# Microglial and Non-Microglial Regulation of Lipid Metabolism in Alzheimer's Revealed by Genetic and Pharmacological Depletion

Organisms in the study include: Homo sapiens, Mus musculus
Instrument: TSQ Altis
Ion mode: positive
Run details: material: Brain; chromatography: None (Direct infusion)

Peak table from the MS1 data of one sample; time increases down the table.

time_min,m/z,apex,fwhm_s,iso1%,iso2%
0.03,993.3,2.5e5,5,-,-
0.05,665.7,2.3e5,3,-,-
0.05,639.9,2.2e5,4,-,-
0.06,515.4,2.8e5,4,-,-
0.06,673.7,2.5e5,5,-,-
0.07,882.3,2.8e5,4,-,-
0.07,587.1,2.6e5,3,-,-
0.08,541.6,2.5e5,5,-,-
0.08,853.6,2.6e5,4,-,-
0.09,626.4,2.7e5,4,-,-
0.09,559.8,2.4e5,3,-,-
0.09,995.7,2.2e5,8,-,-
0.10,610.6,2.8e5,4,-,-
0.10,604.6,2.8e5,4,-,-
0.10,950.7,2.5e5,11,-,-
0.10,995.0,2.2e5,7,-,-
0.10,936.2,2.1e5,4,-,-
0.11,878.1,2.8e5,4,-,-
0.11,974.1,2.4e5,6,92,-
0.11,521.7,2.3e5,4,-,-
0.11,602.9,2.3e5,3,-,-
0.12,831.3,2.9e5,5,-,-
0.12,569.7,2.6e5,7,-,-
0.12,988.5,2.5e5,5,-,-
0.12,658.0,2.5e5,7,-,-
0.12,582.3,2.4e5,10,-,-
0.12,586.7,2.4e5,6,-,-
0.12,866.1,2.1e5,4,-,-
0.13,956.9,2.8e5,6,-,-
0.13,857.8,2.8e5,4,-,-
0.13,937.9,2.7e5,8,-,-
0.13,842.0,2.6e5,4,-,-
0.13,908.8,2.4e5,8,-,-
0.13,901.4,2.3e5,5,-,-
0.13,959.0,2.6e5,6,-,-
0.13,568.8,2.0e5,7,-,-
0.14,618.6,2.6e5,4,-,-
0.14,934.2,2.5e5,8,-,-
0.14,964.3,2.0e5,4,-,-
0.16,609.7,2.7e5,7,-,-
0.16,895.9,2.7e5,13,-,-
0.16,889.8,2.6e5,3,-,-
0.16,918.1,2.4e5,5,-,-
0.17,923.4,2.7e5,9,-,-
0.17,900.2,2.6e5,4,-,-
0.18,986.6,2.8e5,17,-,-
0.18,971.4,2.5e5,5,-,-
0.18,986.0,2.2e5,6,-,-
0.18,645.1,2.8e5,15,-,-
0.18,581.2,2.7e5,13,-,-
0.18,871.0,2.6e5,6,-,-
0.18,909.9,2.5e5,4,-,-
0.19,726.9,2.7e5,14,-,-
0.19,960.4,2.7e5,8,-,-
0.19,829.2,2.7e5,9,-,-
0.19,998.8,2.4e5,10,-,-
0.19,995.6,2.4e5,11,-,-
0.19,544.6,1.7e5,4,-,-
0.20,612.4,2.8e5,11,-,-
0.20,718.1,2.8e5,16,-,-
0.20,898.9,2.8e5,8,-,-
0.20,830.1,2.7e5,4,-,-
0.20,913.1,2.6e5,9,-,-
0.20,658.5,2.6e5,2,-,-
0.20,991.0,2.3e5,10,-,-
0.21,893.0,2.8e5,8,-,-
0.21,939.7,2.7e5,11,-,-
0.21,653.9,2.7e5,11,-,-
0.21,982.0,2.5e5,12,-,-
0.22,729.9,2.8e5,11,-,-
0.22,598.0,2.7e5,9,-,-
0.22,992.7,2.5e5,17,-,-
0.23,955.4,2.8e5,13,-,-
0.23,719.8,2.7e5,9,-,-
0.23,560.4,2.8e5,11,-,-
0.23,970.0,2.6e5,4,-,-
0.23,581.7,2.6e5,3,-,-
0.23,825.0,2.5e5,3,-,-
0.23,561.4,2.4e5,7,-,-
0.23,665.0,2.4e5,8,-,-
0.23,911.8,1.9e5,4,-,-
0.24,675.8,2.8e5,8,-,-
0.24,659.6,2.7e5,10,-,-
0.24,888.9,2.5e5,5,-,-
0.24,720.3,2.5e5,7,-,-
0.25,659.0,2.9e5,5,-,-
0.25,939.1,2.7e5,8,-,-
0.25,732.0,2.6e5,7,-,-
0.25,993.5,2.2e5,13,84,-
0.26,997.5,2.8e5,6,-,-
0.26,865.1,2.8e5,4,-,-
0.26,925.0,2.7e5,7,-,-
0.26,867.1,2.5e5,10,-,-
0.26,941.1,2.1e5,7,-,-
0.27,689.8,2.9e5,11,-,-
0.27,985.7,2.7e5,7,-,-
0.27,541.2,2.6e5,12,-,-
0.27,884.2,2.6e5,5,-,-
0.27,933.7,2.3e5,9,-,-
0.27,504.2,2.3e5,10,-,-
0.27,917.8,1.9e5,4,-,-
0.28,546.4,2.8e5,8,-,-
0.28,985.2,2.7e5,4,-,-
0.28,529.0,2.6e5,4,-,-
0.28,622.6,2.6e5,4,-,-
0.28,503.2,2.1e5,11,-,-
0.28,950.5,1.8e5,4,-,-
0.28,923.6,2.8e5,10,-,-
0.28,858.1,2.7e5,3,-,-
0.28,596.8,2.7e5,8,-,-
0.28,718.5,2.7e5,4,-,-
0.28,649.8,2.7e5,4,-,-
0.28,660.7,2.6e5,6,-,-
0.29,907.2,2.8e5,7,-,-
0.29,978.3,2.8e5,6,82,-
0.29,869.5,2.8e5,6,-,-
0.29,925.9,2.8e5,7,-,-
0.29,836.1,2.8e5,4,-,-
0.29,615.8,2.7e5,15,-,-
0.29,684.5,2.7e5,4,-,-
0.29,972.2,2.6e5,8,-,-
0.29,585.5,2.5e5,5,-,-
0.29,527.2,2.5e5,7,-,-
0.29,708.8,2.4e5,4,-,-
0.29,582.1,2.3e5,6,-,-
0.29,991.7,2.2e5,11,-,-
0.29,927.3,2.0e5,10,-,-
0.30,608.7,2.8e5,5,-,-
0.30,826.8,2.8e5,6,-,-
0.30,685.4,2.7e5,7,-,-
0.30,579.7,2.6e5,8,-,-
0.30,664.2,2.6e5,6,-,-
0.30,900.0,2.6e5,6,-,-
0.30,586.9,2.6e5,5,-,-
0.30,834.9,2.5e5,3,-,-
0.30,965.2,2.5e5,6,-,-
0.30,999.4,2.5e5,14,-,-
0.30,974.2,2.5e5,5,-,-
0.30,875.4,2.4e5,9,-,-
0.30,964.3,2.2e5,3,-,-
0.30,981.0,2.1e5,4,-,-
0.31,691.0,2.9e5,4,-,-
0.31,956.4,2.8e5,7,-,-
0.31,964.7,2.8e5,10,-,-
0.31,828.7,2.8e5,10,-,-
0.31,888.7,2.7e5,6,-,-
0.31,974.8,2.6e5,6,91,-
0.31,960.6,2.6e5,5,-,-
0.31,531.0,2.5e5,6,-,-
0.31,922.9,2.5e5,2,71,-
0.31,959.1,2.5e5,3,-,-
0.31,942.4,2.4e5,13,-,-
0.31,560.0,2.4e5,4,-,-
0.31,634.4,2.4e5,6,-,-
0.31,970.7,2.4e5,3,-,-
0.32,982.8,2.9e5,4,-,-
0.32,977.4,2.8e5,10,-,-
0.32,994.5,2.7e5,5,-,-
0.32,543.0,2.7e5,13,-,-
0.32,918.5,2.7e5,3,-,-
0.32,557.7,2.6e5,3,-,-
0.32,672.5,2.4e5,7,-,-
0.32,620.0,2.2e5,6,-,-
0.32,996.1,2.2e5,3,-,-
0.32,578.4,2.1e5,7,-,-
0.32,540.0,2.1e5,3,-,-
0.32,671.7,1.9e5,5,-,-
0.32,609.8,1.9e5,3,-,-
0.33,686.0,2.6e5,11,-,-
0.33,943.3,2.5e5,3,-,-
0.33,611.8,2.5e5,5,-,-
0.33,546.1,2.5e5,4,-,-
0.33,637.7,2.4e5,8,-,-
0.34,544.3,2.7e5,6,-,-
0.34,951.1,1.4e5,3,-,-
0.35,543.9,2.3e5,9,-,-
0.36,572.2,2.7e5,7,-,-
0.36,621.4,1.7e5,5,-,-
0.36,960.9,1.5e5,3,-,-
0.37,600.7,2.5e5,3,-,-
0.37,553.6,2.1e5,4,-,-
0.37,591.6,1.7e5,6,-,-
0.37,713.0,1.2e5,5,-,-
0.38,599.8,2.3e5,7,-,-
0.38,720.2,2.1e5,5,-,-
0.38,626.7,1.6e5,9,-,-
0.38,542.8,1.4e5,3,-,-
0.38,969.7,1.1e5,3,-,-
0.38,541.4,1.1e5,5,-,-
0.38,622.8,2.4e5,8,-,-
0.38,661.0,2.2e5,7,-,-
0.38,570.6,1.9e5,4,-,-
0.38,586.4,1.9e5,4,-,-
0.38,927.6,1.5e5,24,-,-
0.38,891.7,1.4e5,4,-,-
0.38,968.9,1.0e5,3,-,-
0.39,506.7,2.0e5,2,-,-
0.39,555.4,1.8e5,10,-,-
0.39,993.3,9.7e4,5,-,-
0.40,590.8,1.9e5,4,-,-
